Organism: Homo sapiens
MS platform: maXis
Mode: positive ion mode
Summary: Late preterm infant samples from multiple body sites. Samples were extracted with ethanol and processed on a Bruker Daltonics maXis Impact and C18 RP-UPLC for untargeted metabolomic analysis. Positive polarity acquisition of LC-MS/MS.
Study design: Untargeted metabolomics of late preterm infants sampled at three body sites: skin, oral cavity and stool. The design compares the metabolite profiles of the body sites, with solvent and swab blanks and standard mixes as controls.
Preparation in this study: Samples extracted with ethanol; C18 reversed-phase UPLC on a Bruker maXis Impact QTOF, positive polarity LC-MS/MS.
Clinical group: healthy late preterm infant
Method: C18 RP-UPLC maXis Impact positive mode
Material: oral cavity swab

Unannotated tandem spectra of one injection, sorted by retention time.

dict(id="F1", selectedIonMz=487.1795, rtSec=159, mz=np.array([301.0842,209.0868,302.0879,303.0828,210.0895,261.0749,226.0353,319.0983,485.2251,243.0638]), intensity=np.array([100,40,13,5,4,3,2,2,2,2]))

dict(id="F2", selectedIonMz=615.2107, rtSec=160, mz=np.array([337.1172,338.1214,301.0849,339.1232,339.1539,302.0903]), intensity=np.array([100,19,13,3,2,1]))

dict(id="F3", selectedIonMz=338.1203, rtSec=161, mz=np.array([338.1211,105.0369,261.0767,197.0180,139.0519]), intensity=np.array([100,48,31,22,20]))

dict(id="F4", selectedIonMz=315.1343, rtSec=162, mz=np.array([149.0655,105.0379,150.0693,106.0409,95.0538]), intensity=np.array([100,39,10,3,1]))

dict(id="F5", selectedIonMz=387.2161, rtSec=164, mz=np.array([207.1465,123.0854,95.0896,149.1020,189.1349,135.1216,161.1391,165.1340,119.0904,147.1226]), intensity=np.array([100,98,90,59,35,35,25,20,17,15]))

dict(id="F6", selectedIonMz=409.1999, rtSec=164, mz=np.array([409.2008,391.2103,109.0329,407.2010,392.2135,215.0339,268.0920,261.0712,116.9891,149.0604]), intensity=np.array([100,27,5,5,4,4,4,4,4,3]))

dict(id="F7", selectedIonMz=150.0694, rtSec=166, mz=np.array([105.0395,95.0538,77.0424,106.0422,150.0701]), intensity=np.array([100,29,27,7,3]))

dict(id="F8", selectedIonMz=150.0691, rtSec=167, mz=np.array([105.0396,95.0538,77.0432,106.0443,78.0480,91.0583,150.0656]), intensity=np.array([100,34,18,8,3,2,2]))

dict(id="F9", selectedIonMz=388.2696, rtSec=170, mz=np.array([89.0638,133.0912,177.1193,371.2403,134.0955,107.0761,327.2150,233.0833,87.0494,215.0292]), intensity=np.array([100,91,24,11,5,4,4,3,3,3]))

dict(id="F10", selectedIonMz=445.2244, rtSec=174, mz=np.array([265.1548,233.0887,193.0943,247.1423,159.1250,187.1201,199.1190,217.1334,266.1570,229.1334]), intensity=np.array([100,26,21,19,13,13,12,11,10,9]))

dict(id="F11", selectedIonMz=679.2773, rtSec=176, mz=np.array([365.1506,337.1187,366.1532,338.1258,367.1549,181.0557,339.1544,338.0864,369.2031,339.1180]), intensity=np.array([100,53,21,9,4,2,1,1,1,1]))

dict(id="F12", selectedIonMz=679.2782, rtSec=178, mz=np.array([365.1508,337.1192,366.1548,338.1227,367.1569,365.0878,365.2068,339.1252,339.1611,337.1678]), intensity=np.array([100,50,21,9,5,2,2,1,1,1]))

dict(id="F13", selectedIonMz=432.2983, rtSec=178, mz=np.array([133.0920,89.0640,177.1197,415.2720,249.0753,87.0493,231.0658,178.1225,134.0953,327.2124]), intensity=np.array([100,54,41,17,7,6,6,4,4,4]))

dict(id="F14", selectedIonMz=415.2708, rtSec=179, mz=np.array([89.0636,133.0915,202.1162,239.1365,123.1228,145.0546,216.1331,177.1205,233.0891,249.0748]), intensity=np.array([100,86,85,70,30,26,25,22,16,14]))

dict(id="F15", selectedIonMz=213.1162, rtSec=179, mz=np.array([105.0384,149.0666,195.0995,193.0457,106.0431,157.0239,195.0419,175.0365,150.0678,77.0428]), intensity=np.array([100,49,43,17,12,12,11,11,10,9]))

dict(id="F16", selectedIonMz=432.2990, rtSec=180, mz=np.array([133.0918,89.0641,177.1206,249.0748,415.2725,231.0611,90.0695,221.1462,105.0379,107.0733]), intensity=np.array([100,95,32,19,17,9,7,7,6,6]))

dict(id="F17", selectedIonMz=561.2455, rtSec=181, mz=np.array([249.0768,387.1483,231.0649,337.1184,388.1530,250.0796,338.1217,213.0519,405.1578,389.1591]), intensity=np.array([100,92,45,40,14,9,8,8,6,5]))

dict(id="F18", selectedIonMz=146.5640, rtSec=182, mz=np.array([105.0401,95.0532,77.0431,124.9959,123.0215]), intensity=np.array([100,26,24,6,4]))

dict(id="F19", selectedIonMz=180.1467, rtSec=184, mz=np.array([148.1189,120.0864,149.1228,91.0593,163.1421,119.0785,118.0691,121.0884,136.0828]), intensity=np.array([100,23,11,2,2,2,2,2,1]))

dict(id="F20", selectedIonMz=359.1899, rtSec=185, mz=np.array([235.0963,163.0833,217.0841,105.0387,199.0736,233.0805,215.0680,163.1434,164.0876,181.0622]), intensity=np.array([100,63,60,52,26,9,8,7,6,6]))

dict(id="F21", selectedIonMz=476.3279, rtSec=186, mz=np.array([133.0924,89.0642,177.1206,459.3010,134.0958,87.0488,267.1695,221.1495,90.0680,233.0899]), intensity=np.array([100,77,38,15,9,6,6,6,5,5]))

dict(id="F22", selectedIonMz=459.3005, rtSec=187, mz=np.array([89.0641,133.0930,177.1200,233.0884,137.0659,249.1236,87.0488,134.0958,457.2651,105.0391]), intensity=np.array([100,87,35,18,12,10,9,9,8,6]))

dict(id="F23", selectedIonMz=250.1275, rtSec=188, mz=np.array([129.0757,159.0884,141.0769,157.0725,203.0796,204.0872,170.0808,144.0638,187.0847,128.0688]), intensity=np.array([100,94,69,64,61,60,54,53,50,48]))

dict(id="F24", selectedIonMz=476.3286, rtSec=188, mz=np.array([133.0933,89.0650,260.1259,233.0909,265.1546,267.1683,177.1211,249.1219,261.1270,216.1339]), intensity=np.array([100,67,47,29,27,22,21,13,12,12]))

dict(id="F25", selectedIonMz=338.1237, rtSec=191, mz=np.array([338.1208,105.0392,215.0338,137.1089,259.0985,321.1774,125.0655,169.0958,197.0198,149.0675]), intensity=np.array([100,90,63,38,36,31,30,30,30,30]))

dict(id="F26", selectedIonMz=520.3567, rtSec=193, mz=np.array([133.0926,89.0644,177.1200,503.3273,134.0959,87.0490,221.1495,337.1202,504.3303,131.0763]), intensity=np.array([100,72,39,16,8,6,5,5,5,4]))

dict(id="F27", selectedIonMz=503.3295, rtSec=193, mz=np.array([89.0644,133.0932,177.1215,291.1345,265.1555,261.1198,293.1477,265.1185,87.0493,178.1245]), intensity=np.array([100,84,23,16,15,11,7,7,7,5]))

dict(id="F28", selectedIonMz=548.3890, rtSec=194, mz=np.array([337.1202,338.1244,233.0894,323.1591,133.0920,307.1657,89.0642,548.3851,177.1216,339.1262]), intensity=np.array([100,22,16,9,8,8,5,5,5,5]))

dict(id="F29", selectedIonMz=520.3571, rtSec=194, mz=np.array([89.0646,133.0923,177.1212,307.1656,337.1224,219.1109,103.0444,283.1687,265.1178,281.1469]), intensity=np.array([100,85,38,20,18,16,15,14,13,12]))

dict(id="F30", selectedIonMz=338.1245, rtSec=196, mz=np.array([338.1226,181.0592,249.1235,167.0778,137.0654,323.1924,161.0686,151.0847,105.0754,151.0460]), intensity=np.array([100,47,44,36,36,32,31,30,28,26]))

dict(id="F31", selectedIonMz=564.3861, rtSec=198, mz=np.array([133.0928,89.0649,177.1215,547.3588,134.0960,221.1496,337.1239,548.3636,564.3849,131.0766]), intensity=np.array([100,55,44,21,8,8,7,7,5,5]))

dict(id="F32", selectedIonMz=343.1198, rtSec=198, mz=np.array([181.0589,105.0386,163.0835,140.0534,182.0625,153.0624,164.0872,155.0793,341.2105,106.0433]), intensity=np.array([100,59,54,11,9,9,8,7,5,4]))

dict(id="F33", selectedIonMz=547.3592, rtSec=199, mz=np.array([337.1219,133.0927,89.0644,177.1210,233.0899,338.1254,307.1675,181.0580,87.0488,90.0690]), intensity=np.array([100,76,70,28,16,15,10,7,6,5]))

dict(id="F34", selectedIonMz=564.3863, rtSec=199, mz=np.array([133.0927,89.0643,177.1214,337.1232,249.1240,547.3597,319.1221,365.1557,307.1686,323.1635]), intensity=np.array([100,76,38,28,20,15,14,10,10,9]))

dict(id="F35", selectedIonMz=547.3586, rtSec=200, mz=np.array([337.1228,319.1213,267.1702,338.1247,233.0892,307.1653,133.0925,89.0650,301.1075,307.1298]), intensity=np.array([100,36,35,26,17,16,14,14,10,8]))

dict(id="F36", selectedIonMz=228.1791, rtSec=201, mz=np.array([109.1068,151.1195,123.0871,97.0699,95.0902,133.1084,105.0387,105.0760,107.0908,91.0593]), intensity=np.array([100,70,49,46,37,33,31,30,28,28]))

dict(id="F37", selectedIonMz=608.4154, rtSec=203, mz=np.array([133.0931,89.0650,177.1214,267.1710,591.3885,221.1497,608.4147,134.0965,592.3906,365.1563]), intensity=np.array([100,53,47,39,22,9,8,8,8,8]))

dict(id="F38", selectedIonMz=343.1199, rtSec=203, mz=np.array([163.0844,105.0389,181.0586,137.0667,164.0895,106.0435,140.0535,299.1104,135.0868,153.0627]), intensity=np.array([100,87,63,25,8,7,7,6,6,5]))

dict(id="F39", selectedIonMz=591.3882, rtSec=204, mz=np.array([133.0929,89.0648,177.1214,267.1704,337.1196,351.1931,349.1769,87.0491,134.0956,175.1060]), intensity=np.array([100,78,39,22,10,8,6,6,6,5]))

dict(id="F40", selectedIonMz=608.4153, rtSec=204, mz=np.array([267.1705,133.0931,89.0652,177.1217,268.1745,365.1566,591.3901,608.4172,134.0976,366.1582]), intensity=np.array([100,47,30,22,15,14,9,5,4,3]))

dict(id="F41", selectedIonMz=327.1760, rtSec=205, mz=np.array([137.0672,163.0841,301.1470,247.0977,131.0562,133.0716,203.0702,151.0837,283.1375,135.0877]), intensity=np.array([100,29,21,17,16,14,12,11,11,10]))

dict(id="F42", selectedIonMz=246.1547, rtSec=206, mz=np.array([97.1064,125.1035,107.0910,83.0904,79.0595,81.0750,135.0869,189.1230,227.1423,171.1108]), intensity=np.array([100,92,61,58,35,31,25,24,18,12]))

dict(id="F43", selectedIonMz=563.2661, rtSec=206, mz=np.array([319.1227,301.1115,263.0938,320.1258,245.0823,247.1066,267.1706,337.1236,302.1138,563.2703]), intensity=np.array([100,36,26,15,14,11,7,6,6,5]))

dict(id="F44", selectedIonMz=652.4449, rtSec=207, mz=np.array([133.0932,337.1226,89.0650,177.1220,635.4175,338.1266,221.1504,652.4447,636.4202,175.1060]), intensity=np.array([100,81,54,42,22,14,10,10,7,7]))

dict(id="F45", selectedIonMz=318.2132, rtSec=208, mz=np.array([149.0679,150.0712,105.0394,167.0426,99.0495,106.0430,167.0788,183.1120,89.0640,240.0946]), intensity=np.array([100,75,40,35,26,26,23,16,15,12]))

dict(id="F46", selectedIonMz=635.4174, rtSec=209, mz=np.array([133.0932,321.1451,89.0645,323.1630,337.1232,291.1368,177.1213,307.1690,351.1963,365.1562]), intensity=np.array([100,56,48,37,36,35,26,21,20,14]))

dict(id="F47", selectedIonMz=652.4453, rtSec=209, mz=np.array([337.1224,338.1258,133.0934,89.0651,307.1680,177.1226,652.4433,635.4147,339.1293,367.2270]), intensity=np.array([100,20,18,12,9,8,4,3,3,3]))

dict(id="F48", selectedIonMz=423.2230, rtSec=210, mz=np.array([167.0794,423.2235,421.2069,161.0690,168.0829,193.0975,163.0827,149.0677,123.0506,219.1139]), intensity=np.array([100,14,12,10,10,9,7,7,7,5]))

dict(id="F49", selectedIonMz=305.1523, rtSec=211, mz=np.array([305.1519,245.0832,263.0935,137.0676,289.1568,246.0877,227.0716,166.0677,209.1299,149.1060]), intensity=np.array([100,80,49,33,32,30,24,24,23,23]))

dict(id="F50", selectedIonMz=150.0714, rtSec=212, mz=np.array([105.0404,95.0545,77.0433,106.0442,78.0469]), intensity=np.array([100,31,17,9,3]))

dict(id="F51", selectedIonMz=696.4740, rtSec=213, mz=np.array([133.0931,89.0650,177.1217,679.4468,511.2479,696.4760,221.1497,87.0488,680.4521,134.0972]), intensity=np.array([100,50,49,25,20,18,11,8,8,6]))

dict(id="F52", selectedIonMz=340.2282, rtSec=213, mz=np.array([105.0395,163.0844,181.0612,245.0842,162.0772,338.1250,123.0863,263.0983,89.0650,95.0553]), intensity=np.array([100,82,13,13,12,10,9,8,6,5]))

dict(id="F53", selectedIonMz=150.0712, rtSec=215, mz=np.array([105.0408,95.0545,77.0435,106.0446]), intensity=np.array([100,27,23,10]))

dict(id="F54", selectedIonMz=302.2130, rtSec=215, mz=np.array([209.1287,125.0673,191.1173,149.1050,249.1630,207.1488,167.1155,210.1320,267.1744,97.0702]), intensity=np.array([100,31,31,29,27,27,26,17,15,13]))

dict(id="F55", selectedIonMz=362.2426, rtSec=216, mz=np.array([163.0844,89.0651,105.0397,133.0931,73.0337,164.0877,80.0593,102.0740,177.1228,137.0673]), intensity=np.array([100,87,84,32,30,20,12,11,9,7]))

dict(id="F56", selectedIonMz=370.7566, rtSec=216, mz=np.array([89.0652,133.0936,73.0338,177.1203,87.0490,124.0887,369.2454,215.0353,153.0617,368.2285]), intensity=np.array([100,87,33,24,16,16,14,14,11,11]))

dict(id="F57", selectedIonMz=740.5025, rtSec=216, mz=np.array([133.0933,89.0648,177.1218,740.5012,723.4761,221.1493,134.0971,175.1052,724.4805,265.1772]), intensity=np.array([100,52,45,25,24,13,9,8,7,7]))

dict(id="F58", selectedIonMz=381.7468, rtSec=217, mz=np.array([251.0938,89.0662,133.0938,177.1244,277.1127,233.0849,379.2307,207.0647,359.2040,359.6990]), intensity=np.array([100,91,86,76,72,66,52,52,48,47]))

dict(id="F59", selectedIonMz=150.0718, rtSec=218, mz=np.array([105.0401,95.0548,77.0437,106.0418]), intensity=np.array([100,27,19,5]))

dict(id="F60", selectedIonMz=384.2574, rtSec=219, mz=np.array([89.0652,183.1604,133.0932,205.1423,156.1478,73.0323,102.0731,87.0497,177.1212,72.0849]), intensity=np.array([100,71,57,57,44,27,23,14,13,11]))
